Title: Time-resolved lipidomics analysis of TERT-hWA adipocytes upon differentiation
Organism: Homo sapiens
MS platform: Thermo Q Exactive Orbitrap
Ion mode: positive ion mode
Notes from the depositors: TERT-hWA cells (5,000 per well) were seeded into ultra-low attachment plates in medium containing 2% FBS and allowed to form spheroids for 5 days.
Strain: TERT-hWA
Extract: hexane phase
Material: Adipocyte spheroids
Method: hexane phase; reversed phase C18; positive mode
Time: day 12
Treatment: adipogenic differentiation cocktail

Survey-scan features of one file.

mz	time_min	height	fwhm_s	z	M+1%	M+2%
434.7809	15.04	5.3e4	54	-	-	-
310.9133	15.04	4.9e4	83	-	-	-
804.5302	15.08	1.9e5	13	1	45	-
809.4862	15.08	1.1e5	11	-	-	-
648.6290	15.08	7.7e4	11	-	-	-
884.7358	15.08	6.3e4	40	-	-	-
682.4872	15.08	6.1e4	13	-	-	-
547.4729	15.08	5.6e4	16	-	-	-
274.2016	15.08	4.9e4	91	-	-	-
263.0818	15.08	4.8e4	29	-	-	-
719.8552	15.08	4.8e4	70	-	-	-
299.1469	15.13	5.2e4	48	-	-	-
572.5051	15.17	1.3e5	13	-	-	-
378.9008	15.17	7.7e4	643	-	-	-
393.2883	15.17	6.0e4	54	-	-	-
376.0604	15.17	5.5e4	126	-	-	-
305.2528	15.17	5.4e4	51	-	-	-
301.1621	15.17	5.3e4	46	-	-	-
377.3266	15.17	4.9e4	19	-	-	-
252.1809	15.22	5.8e4	236	-	-	-
974.8133	15.22	5.1e4	59	-	-	-
346.0096	15.22	4.6e4	27	-	-	-
765.6049	15.26	3.6e5	19	1	49	-
891.7071	15.26	1.5e5	75	1	58	-
886.7514	15.26	1.3e5	62	1	71	-
781.5764	15.26	1.2e5	16	-	-	-
788.6766	15.26	1.1e5	14	-	-	-
831.6479	15.26	1.0e5	16	-	-	-
441.7885	15.26	7.9e4	319	-	-	-
388.2547	15.26	5.3e4	21	-	-	-
265.1803	15.26	5.2e4	32	-	-	-
383.3311	15.26	5.2e4	11	-	-	-
313.2356	15.26	4.9e4	38	-	-	-
359.2407	15.31	1.4e5	341	-	-	-
850.7500	15.31	1.2e5	54	1	58	-
709.8262	15.31	6.0e4	112	-	-	-
495.8346	15.31	4.9e4	51	-	-	-
429.3195	15.31	4.8e4	59	-	-	-
743.5592	15.35	1.3e5	13	-	-	-
855.7056	15.35	1.0e5	54	1	63	-
